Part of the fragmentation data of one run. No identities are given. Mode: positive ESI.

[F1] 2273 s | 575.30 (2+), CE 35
- 461.71 (98);
- 518.06 (34);
- 518.92 (75);
- 525.87 (42);
- 552.64 (71);
- 557.26 (74);
- 561.55 (100);
- 566.36 (37);
- 822.46 (31);
- 937.58 (27)

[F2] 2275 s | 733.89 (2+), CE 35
- 575.41 (19);
- 579.32 (17);
- 609.90 (15);
- 618.86 (20);
- 650.73 (14);
- 654.44 (25);
- 659.42 (53);
- 668.39 (100);
- 921.56 (15);
- 1034.64 (17)

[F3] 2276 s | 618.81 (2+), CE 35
- 505.23 (44);
- 562.32 (22);
- 566.36 (24);
- 579.31 (26);
- 596.08 (29);
- 600.93 (29);
- 604.87 (23);
- 609.91 (100);
- 658.41 (17);
- 794.65 (17)

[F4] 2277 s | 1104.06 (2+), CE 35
- 1030.91 (25);
- 1039.16 (24);
- 1039.91 (30);
- 1047.96 (84);
- 1054.59 (27);
- 1081.65 (26);
- 1086.55 (59);
- 1087.31 (100);
- 1090.06 (25);
- 1090.74 (27)

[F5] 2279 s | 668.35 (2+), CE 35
- 554.58 (57);
- 575.39 (75);
- 579.28 (55);
- 610.05 (33);
- 618.94 (47);
- 645.58 (41);
- 650.57 (100);
- 654.43 (93);
- 659.36 (89);
- 707.48 (31)

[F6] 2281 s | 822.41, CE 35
- 579.37 (11);
- 804.40 (100)

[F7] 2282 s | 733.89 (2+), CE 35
- 575.38 (19);
- 579.29 (16);
- 609.91 (13);
- 618.87 (20);
- 650.64 (12);
- 654.47 (23);
- 659.50 (52);
- 668.46 (100);
- 921.61 (14);
- 1034.64 (15)

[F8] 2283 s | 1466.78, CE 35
- 533.60 (14);
- 757.47 (14);
- 987.44 (25);
- 1034.57 (23);
- 1149.90 (36);
- 1236.94 (24);
- 1300.79 (19);
- 1318.02 (23);
- 1335.67 (100);
- 1448.84 (49)

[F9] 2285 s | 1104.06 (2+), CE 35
- 972.75 (28);
- 989.06 (27);
- 1039.76 (45);
- 1047.54 (59);
- 1048.23 (45);
- 1054.82 (51);
- 1081.65 (34);
- 1086.56 (100);
- 1087.37 (95);
- 1090.45 (47)

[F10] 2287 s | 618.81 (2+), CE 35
- 505.13 (33);
- 552.31 (12);
- 562.36 (12);
- 566.37 (26);
- 579.33 (23);
- 595.81 (13);
- 600.18 (19);
- 601.07 (22);
- 604.99 (19);
- 609.91 (100)

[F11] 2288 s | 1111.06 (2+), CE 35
- 824.56 (18);
- 939.79 (20);
- 996.88 (19);
- 1046.47 (22);
- 1053.24 (18);
- 1054.77 (41);
- 1062.17 (24);
- 1088.77 (30);
- 1092.46 (34);
- 1093.58 (100)

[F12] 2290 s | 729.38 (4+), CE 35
- 560.95 (41);
- 610.59 (42);
- 684.16 (65);
- 710.91 (43);
- 748.23 (54);
- 878.57 (46);
- 889.81 (79);
- 898.29 (100);
- 954.40 (64);
- 962.85 (66)

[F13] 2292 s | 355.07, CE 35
- 267.03 (100);
- 285.10 (13);
- 337.06 (9)

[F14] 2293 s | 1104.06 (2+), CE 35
- 1038.99 (46);
- 1047.94 (70);
- 1054.71 (38);
- 1055.34 (37);
- 1082.21 (44);
- 1085.98 (38);
- 1086.58 (71);
- 1087.21 (100);
- 1087.82 (46);
- 1090.08 (37)

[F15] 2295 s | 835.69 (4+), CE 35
- 758.52 (92);
- 759.66 (28);
- 766.01 (26);
- 803.70 (38);
- 817.90 (29);
- 822.10 (55);
- 822.75 (100);
- 855.67 (33);
- 1077.32 (57);
- 1291.67 (22)

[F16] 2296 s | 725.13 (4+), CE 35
- 610.57 (44);
- 659.66 (70);
- 684.20 (49);
- 706.95 (61);
- 716.12 (44);
- 878.58 (33);
- 889.52 (100);
- 945.42 (29);
- 953.84 (47);
- 954.73 (40)

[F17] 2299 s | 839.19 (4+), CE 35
- 758.55 (82);
- 764.91 (24);
- 770.66 (93);
- 808.31 (44);
- 825.22 (15);
- 826.17 (100);
- 860.49 (38);
- 896.54 (17);
- 1016.93 (15);
- 1299.20 (33)

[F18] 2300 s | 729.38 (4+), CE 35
- 561.08 (46);
- 610.64 (60);
- 684.12 (100);
- 711.11 (87);
- 747.91 (46);
- 878.53 (48);
- 889.60 (75);
- 898.08 (94);
- 954.11 (80);
- 962.54 (67)

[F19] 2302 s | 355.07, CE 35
- 266.99 (100);
- 285.04 (17);
- 337.13 (7);
- 339.09 (5)

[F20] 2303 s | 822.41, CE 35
- 579.37 (9);
- 804.49 (100)

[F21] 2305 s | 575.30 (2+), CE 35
- 461.22 (53);
- 505.02 (36);
- 516.63 (35);
- 518.94 (75);
- 539.03 (33);
- 552.94 (54);
- 556.97 (100);
- 561.28 (77);
- 561.99 (39);
- 566.23 (56)

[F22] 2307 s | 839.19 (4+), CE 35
- 758.53 (90);
- 764.83 (26);
- 770.56 (100);
- 808.24 (74);
- 825.55 (54);
- 826.20 (68);
- 860.29 (39);
- 896.58 (30);
- 998.80 (32);
- 1298.97 (37)

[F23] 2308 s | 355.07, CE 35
- 266.97 (100);
- 284.89 (14);
- 337.05 (7);
- 339.00 (5)

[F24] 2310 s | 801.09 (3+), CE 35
- 678.97 (27);
- 738.16 (35);
- 758.34 (40);
- 778.62 (40);
- 780.35 (41);
- 782.70 (49);
- 783.53 (29);
- 932.57 (29);
- 1008.82 (100);
- 1065.39 (52)

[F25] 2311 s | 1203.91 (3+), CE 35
- 1171.30 (51);
- 1185.80 (40);
- 1186.75 (42);
- 1461.49 (55);
- 1462.47 (38);
- 1561.53 (42);
- 1562.21 (100);
- 1563.27 (40);
- 1611.08 (38);
- 1611.99 (39)

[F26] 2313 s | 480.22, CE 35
- 235.05 (22);
- 253.23 (98);
- 334.18 (22);
- 352.11 (83);
- 365.16 (24);
- 381.28 (27);
- 435.25 (24);
- 452.27 (45);
- 461.37 (19);
- 462.26 (100)

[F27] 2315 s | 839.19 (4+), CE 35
- 758.51 (77);
- 764.95 (20);
- 770.77 (89);
- 808.23 (37);
- 821.89 (21);
- 825.97 (100);
- 860.47 (37);
- 896.52 (20);
- 1016.82 (22);
- 1299.05 (33)

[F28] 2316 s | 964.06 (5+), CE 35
- 746.61 (13);
- 903.36 (42);
- 911.44 (14);
- 946.63 (9);
- 1076.55 (9);
- 1147.62 (20);
- 1152.17 (27);
- 1203.89 (100);
- 1204.54 (95);
- 1309.30 (10)

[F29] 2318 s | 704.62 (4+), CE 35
- 676.96 (36);
- 685.90 (56);
- 686.53 (39);
- 687.28 (38);
- 732.55 (57);
- 768.21 (100);
- 824.51 (60);
- 857.65 (30);
- 874.15 (46);
- 890.51 (32)

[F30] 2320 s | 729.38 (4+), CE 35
- 684.00 (43);
- 711.21 (100);
- 716.80 (62);
- 718.02 (40);
- 878.55 (45);
- 889.53 (59);
- 890.25 (75);
- 898.36 (97);
- 954.28 (74);
- 962.43 (58)

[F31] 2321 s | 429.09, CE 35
- 318.87 (6);
- 341.02 (100);
- 358.06 (6);
- 358.93 (6);
- 410.95 (14)

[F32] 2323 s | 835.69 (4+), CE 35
- 758.53 (64);
- 759.53 (34);
- 765.95 (30);
- 803.54 (30);
- 817.57 (35);
- 822.48 (100);
- 855.60 (35);
- 1009.61 (50);
- 1077.32 (33);
- 1292.08 (32)

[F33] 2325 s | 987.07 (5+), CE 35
- 928.38 (15);
- 932.40 (79);
- 960.36 (11);
- 967.92 (25);
- 1080.30 (44);
- 1113.33 (16);
- 1207.57 (16);
- 1236.89 (19);
- 1242.29 (18);
- 1242.95 (100)

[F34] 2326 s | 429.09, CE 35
- 318.95 (6);
- 341.07 (100);
- 358.04 (5);
- 358.86 (8);
- 410.49 (7);
- 411.25 (9)

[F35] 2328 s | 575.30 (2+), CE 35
- 460.99 (68);
- 461.95 (49);
- 517.34 (44);
- 518.91 (71);
- 539.18 (53);
- 552.82 (62);
- 557.22 (100);
- 561.30 (48);
- 562.02 (36);
- 822.55 (44)

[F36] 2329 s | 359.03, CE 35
- 212.09 (5);
- 269.13 (15);
- 270.07 (13);
- 271.13 (7);
- 326.99 (6);
- 331.17 (6);
- 340.39 (16);
- 341.08 (100);
- 342.22 (8);
- 358.89 (8)

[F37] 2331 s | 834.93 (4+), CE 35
- 758.64 (67);
- 765.78 (35);
- 803.57 (23);
- 817.78 (35);
- 822.57 (100);
- 855.74 (23);
- 1009.27 (37);
- 1010.14 (33);
- 1077.34 (57);
- 1291.96 (34)

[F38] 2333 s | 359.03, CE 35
- 212.33 (6);
- 268.37 (5);
- 269.18 (12);
- 270.07 (12);
- 271.01 (6);
- 315.08 (6);
- 326.89 (5);
- 340.97 (100);
- 341.96 (8);
- 342.91 (5)

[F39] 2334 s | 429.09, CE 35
- 318.97 (6);
- 340.99 (100);
- 358.59 (12);
- 411.19 (11)

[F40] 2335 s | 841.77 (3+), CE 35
- 715.45 (35);
- 766.40 (27);
- 774.43 (39);
- 794.38 (88);
- 804.45 (34);
- 812.50 (35);
- 822.37 (18);
- 823.57 (39);
- 824.34 (100);
- 1160.83 (33)

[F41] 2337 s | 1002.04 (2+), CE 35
- 918.37 (50);
- 927.29 (100);
- 936.69 (54);
- 958.65 (29);
- 983.75 (30);
- 984.58 (51);
- 1401.89 (28);
- 1470.97 (43);
- 1488.88 (87);
- 1489.76 (34)

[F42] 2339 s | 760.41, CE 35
- 383.23 (4);
- 496.20 (6);
- 530.25 (6);
- 601.32 (4);
- 611.26 (64);
- 629.25 (100);
- 742.37 (11)

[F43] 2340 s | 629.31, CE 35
- 383.31 (8);
- 417.11 (7);
- 443.34 (8);
- 496.16 (20);
- 512.32 (10);
- 514.20 (12);
- 583.21 (9);
- 593.42 (9);
- 601.22 (11);
- 611.27 (100)

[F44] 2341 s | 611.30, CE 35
- 328.21 (43);
- 338.30 (26);
- 383.22 (100);
- 495.58 (26);
- 496.22 (76);
- 497.05 (25);
- 498.34 (31);
- 583.14 (33);
- 593.18 (84);
- 594.16 (51)

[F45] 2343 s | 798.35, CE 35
- 683.38 (21);
- 685.39 (6);
- 733.41 (6);
- 745.32 (7);
- 750.50 (9);
- 762.66 (15);
- 763.53 (47);
- 768.51 (8);
- 780.44 (82);
- 781.44 (100)

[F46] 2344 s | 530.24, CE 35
- 187.11 (13);
- 203.10 (35);
- 215.01 (33);
- 283.10 (14);
- 316.11 (100);
- 328.11 (36);
- 417.20 (15);
- 484.18 (13);
- 511.59 (13);
- 512.24 (78)

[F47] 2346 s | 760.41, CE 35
- 383.19 (5);
- 496.26 (6);
- 530.35 (6);
- 601.29 (4);
- 611.22 (64);
- 629.27 (100);
- 742.33 (11)

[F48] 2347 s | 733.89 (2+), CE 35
- 575.44 (16);
- 579.30 (17);
- 609.87 (11);
- 618.89 (24);
- 645.63 (13);
- 654.45 (27);
- 659.45 (51);
- 668.41 (100);
- 921.57 (13);
- 1034.66 (15)

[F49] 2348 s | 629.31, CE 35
- 383.21 (11);
- 401.28 (7);
- 443.27 (10);
- 496.18 (19);
- 512.24 (9);
- 514.26 (11);
- 583.29 (8);
- 593.17 (9);
- 601.24 (11);
- 611.28 (100)

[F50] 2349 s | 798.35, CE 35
- 683.42 (20);
- 733.40 (6);
- 745.41 (6);
- 750.37 (9);
- 762.50 (11);
- 763.40 (53);
- 768.57 (6);
- 779.83 (8);
- 780.44 (82);
- 781.39 (100)

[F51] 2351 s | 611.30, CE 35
- 328.21 (34);
- 338.28 (20);
- 383.03 (89);
- 496.15 (100);
- 566.81 (16);
- 583.23 (18);
- 592.41 (20);
- 593.30 (52);
- 594.26 (27);
- 601.59 (17)

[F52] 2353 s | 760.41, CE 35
- 383.17 (5);
- 496.14 (7);
- 530.27 (6);
- 601.26 (4);
- 611.32 (64);
- 629.28 (100);
- 742.32 (11)

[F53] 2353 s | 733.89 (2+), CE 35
- 575.45 (21);
- 579.45 (17);
- 618.90 (23);
- 645.61 (14);
- 650.66 (12);
- 654.45 (23);
- 659.46 (56);
- 668.40 (100);
- 921.57 (14);
- 1034.69 (16)

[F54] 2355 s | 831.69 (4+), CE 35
- 596.54 (22);
- 653.16 (23);
- 758.56 (42);
- 773.26 (44);
- 815.81 (23);
- 818.70 (100);
- 944.22 (24);
- 1001.85 (99);
- 1058.12 (33);
- 1108.78 (22)

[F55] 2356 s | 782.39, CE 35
- 340.23 (5);
- 465.21 (25);
- 552.23 (8);
- 554.50 (9);
- 623.40 (11);
- 651.38 (6);
- 667.51 (100);
- 669.37 (46);
- 764.48 (17);
- 765.47 (34)

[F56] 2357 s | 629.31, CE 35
- 328.19 (8);
- 383.24 (7);
- 401.22 (10);
- 417.24 (11);
- 443.23 (10);
- 496.11 (19);
- 512.24 (10);
- 583.20 (7);
- 601.30 (10);
- 611.24 (100)

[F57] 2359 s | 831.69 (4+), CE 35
- 758.54 (44);
- 773.25 (29);
- 780.08 (20);
- 798.23 (25);
- 814.23 (20);
- 816.58 (28);
- 818.59 (100);
- 1001.86 (61);
- 1009.41 (23);
- 1058.39 (40)

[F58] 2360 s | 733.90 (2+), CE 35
- 575.33 (18);
- 579.40 (14);
- 618.89 (21);
- 645.67 (15);
- 650.70 (12);
- 654.40 (22);
- 659.44 (53);
- 668.42 (100);
- 921.57 (14);
- 1034.67 (14)

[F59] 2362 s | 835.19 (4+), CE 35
- 758.65 (71);
- 765.29 (100);
- 780.29 (57);
- 802.94 (61);
- 817.65 (34);
- 822.04 (83);
- 932.54 (34);
- 1008.71 (70);
- 1009.48 (38);
- 1065.47 (34)

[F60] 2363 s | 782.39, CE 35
- 465.27 (24);
- 552.23 (8);
- 554.46 (10);
- 623.37 (10);
- 651.35 (7);
- 667.46 (100);
- 669.40 (42);
- 763.77 (5);
- 764.67 (18);
- 765.53 (27)

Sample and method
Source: Homo sapiens
Acquired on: Thermo LTQ XL
Method: gel loaded with 2ug_Protein
Fraction: gel slice S
Treatment: exercise on treadmill
Material: sweat
Sample: chromatography: Reversed phase; Easy-Spray PepMap 50µm x 150µm, 100Å, 2µm
Study: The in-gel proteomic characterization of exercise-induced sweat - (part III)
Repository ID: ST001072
